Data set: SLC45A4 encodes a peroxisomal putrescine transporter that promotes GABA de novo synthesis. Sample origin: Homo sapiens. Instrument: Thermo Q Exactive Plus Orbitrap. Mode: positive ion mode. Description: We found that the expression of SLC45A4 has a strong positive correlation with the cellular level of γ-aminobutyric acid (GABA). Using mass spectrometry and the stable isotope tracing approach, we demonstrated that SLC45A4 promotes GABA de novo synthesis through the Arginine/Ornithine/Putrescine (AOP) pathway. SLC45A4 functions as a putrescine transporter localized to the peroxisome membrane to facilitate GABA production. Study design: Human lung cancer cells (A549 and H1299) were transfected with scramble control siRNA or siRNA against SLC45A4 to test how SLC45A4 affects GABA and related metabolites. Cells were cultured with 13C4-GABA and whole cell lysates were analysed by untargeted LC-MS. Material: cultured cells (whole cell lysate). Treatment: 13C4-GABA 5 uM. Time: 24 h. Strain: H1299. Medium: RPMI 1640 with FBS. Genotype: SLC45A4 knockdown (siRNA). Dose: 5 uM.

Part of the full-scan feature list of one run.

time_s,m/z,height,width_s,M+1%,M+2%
418,176.152,1.8e5,14,-,-
418,217.110,4.9e4,6,-,-
418,333.197,3.4e4,4,-,-
418,202.000,3.2e4,9,-,-
419,194.627,6.0e4,12,-,-
419,198.185,3.6e4,4,-,-
419,225.109,3.4e4,4,-,-
419,166.048,3.2e4,4,-,-
419,155.146,4.7e4,9,-,-
419,165.965,4.2e4,14,-,-
420,196.126,2.3e5,14,-,-
420,203.622,1.2e5,12,35,-
420,188.103,7.3e4,9,-,-
420,216.629,7.2e4,17,-,-
420,327.851,3.7e4,65,-,-
420,98.072,3.6e4,3,-,-
420,351.068,3.3e4,5,-,-
420,245.971,3.2e4,4,-,-
420,101.071,1.1e5,19,-,-
420,168.052,5.8e4,20,-,-
420,158.972,5.6e4,17,-,-
420,183.011,4.2e4,9,-,-
420,176.653,3.5e4,2,-,-
420,181.133,3.3e4,4,-,-
421,162.642,1.1e5,12,-,-
421,90.111,9.0e4,19,-,-
421,147.162,6.7e4,20,-,-
421,193.116,5.4e4,8,-,-
421,204.617,4.9e4,12,-,-
421,157.974,1.1e5,20,-,-
421,200.004,9.4e4,20,-,-
421,166.054,2.5e5,23,-,-
421,158.996,2.0e5,20,-,-
421,142.035,1.7e5,18,-,-
421,198.989,1.7e5,18,-,-
421,194.131,1.0e5,9,-,-
421,202.994,8.7e4,17,-,-
421,177.105,6.7e4,9,-,-
421,163.968,6.6e4,18,-,-
421,176.996,6.5e4,20,-,-
